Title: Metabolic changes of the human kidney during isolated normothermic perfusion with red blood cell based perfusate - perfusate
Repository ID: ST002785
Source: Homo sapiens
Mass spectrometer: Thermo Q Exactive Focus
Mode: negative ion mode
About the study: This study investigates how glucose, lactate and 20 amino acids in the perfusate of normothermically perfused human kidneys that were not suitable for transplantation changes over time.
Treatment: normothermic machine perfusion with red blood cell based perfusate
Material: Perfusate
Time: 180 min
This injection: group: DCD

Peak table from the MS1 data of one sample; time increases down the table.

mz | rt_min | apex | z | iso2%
156.999 | 1.92 | 1.2e5 | - | -
360.115 | 1.92 | 8.9e4 | - | -
113.926 | 1.92 | 8.1e4 | - | -
212.002 | 1.92 | 7.2e4 | - | -
368.081 | 1.92 | 5.2e4 | - | -
150.002 | 1.92 | 3.2e4 | - | -
181.071 | 1.92 | 2.8e4 | - | -
151.043 | 1.92 | 1.3e5 | - | -
227.005 | 1.92 | 1.3e5 | - | -
128.950 | 1.92 | 9.0e4 | - | -
157.005 | 1.92 | 8.3e4 | - | -
340.202 | 1.92 | 6.0e4 | - | -
249.099 | 1.92 | 5.6e4 | - | -
428.103 | 1.92 | 5.5e4 | - | -
95.980 | 1.92 | 5.4e4 | - | -
163.112 | 1.92 | 4.3e4 | - | -
179.056 | 1.92 | 4.0e4 | - | -
404.058 | 1.92 | 3.6e4 | - | -
133.923 | 1.92 | 3.3e4 | - | -
167.983 | 1.92 | 3.0e4 | - | -
205.159 | 1.93 | 1.9e5 | - | -
230.012 | 1.93 | 6.7e4 | - | -
99.925 | 1.93 | 5.5e4 | - | -
96.977 | 1.93 | 3.2e4 | - | -
223.020 | 1.94 | 7.5e4 | - | -
254.961 | 1.94 | 4.7e4 | - | -
236.096 | 1.95 | 1.2e5 | - | -
239.129 | 1.95 | 8.9e4 | - | -
129.019 | 1.95 | 8.1e4 | - | -
147.056 | 1.95 | 3.2e4 | - | -
213.964 | 1.95 | 1.6e5 | - | -
160.046 | 1.95 | 4.7e4 | - | -
221.067 | 1.95 | 3.1e4 | - | -
206.163 | 1.95 | 3.0e4 | - | -
187.007 | 1.95 | 2.9e4 | - | -
193.087 | 1.96 | 1.2e5 | - | -
88.012 | 1.96 | 1.1e5 | - | -
267.078 | 1.96 | 3.8e4 | - | -
298.156 | 1.96 | 3.5e4 | - | -
265.148 | 1.97 | 2.7e5 | - | -
217.034 | 1.97 | 4.5e4 | - | -
353.199 | 1.97 | 4.3e4 | - | -
407.163 | 1.97 | 4.1e4 | - | -
173.989 | 1.97 | 3.7e4 | - | -
150.075 | 1.97 | 3.5e4 | - | -
278.073 | 1.97 | 3.1e4 | - | -
197.031 | 1.97 | 2.9e4 | - | -
315.041 | 1.97 | 1.1e5 | - | -
168.999 | 1.97 | 9.8e4 | - | -
309.173 | 1.97 | 8.9e4 | - | -
136.991 | 1.97 | 4.5e4 | - | -
231.921 | 1.97 | 3.9e4 | - | -
199.064 | 1.98 | 6.6e4 | - | -
207.012 | 1.98 | 5.4e4 | - | -
337.311 | 1.98 | 5.4e4 | - | -
329.248 | 1.98 | 4.1e4 | - | -
194.049 | 1.98 | 3.8e4 | - | -
399.220 | 1.98 | 3.2e4 | - | -
120.035 | 1.98 | 1.2e5 | - | -
140.986 | 1.98 | 7.4e4 | - | -
256.994 | 1.98 | 6.4e4 | - | -
180.033 | 1.98 | 6.4e4 | - | -
339.199 | 1.99 | 2.7e5 | - | -
297.152 | 1.99 | 2.0e5 | - | -
124.991 | 1.99 | 1.9e5 | - | -
367.358 | 1.99 | 1.7e5 | 1 | -
309.279 | 1.99 | 1.6e5 | - | -
363.251 | 1.99 | 1.3e5 | 1 | -
327.232 | 1.99 | 1.1e5 | - | -
171.012 | 1.99 | 9.6e4 | - | -
305.248 | 1.99 | 8.9e4 | - | -
339.326 | 1.99 | 8.7e4 | - | -
341.269 | 1.99 | 7.7e4 | - | -
339.208 | 1.99 | 7.0e4 | - | -
341.205 | 1.99 | 4.7e4 | - | -
133.992 | 1.99 | 4.0e4 | - | -
311.295 | 2.00 | 2.4e5 | 1 | -
365.267 | 2.00 | 2.4e5 | 1 | -
222.080 | 2.00 | 1.9e5 | - | -
158.049 | 2.00 | 1.7e5 | - | -
375.220 | 2.00 | 1.5e5 | 1 | -
341.222 | 2.00 | 1.5e5 | 1 | 31
277.217 | 2.00 | 1.5e5 | - | -
343.265 | 2.00 | 1.4e5 | 1 | -
307.264 | 2.00 | 9.2e4 | - | -
381.373 | 2.00 | 6.9e4 | - | -
295.264 | 2.00 | 6.6e4 | - | -
395.389 | 2.00 | 6.0e4 | - | -
270.088 | 2.00 | 5.5e4 | - | -
565.520 | 2.00 | 5.5e4 | - | -
277.059 | 2.00 | 5.5e4 | - | -
342.269 | 2.00 | 4.8e4 | - | -
185.048 | 2.00 | 4.8e4 | - | -
208.845 | 2.00 | 4.7e4 | - | -
353.342 | 2.00 | 4.2e4 | - | -
331.264 | 2.00 | 4.2e4 | - | -
250.111 | 2.00 | 4.0e4 | - | -
88.004 | 2.00 | 3.8e4 | - | -
295.107 | 2.00 | 3.5e4 | - | -
229.020 | 2.00 | 3.1e4 | - | -
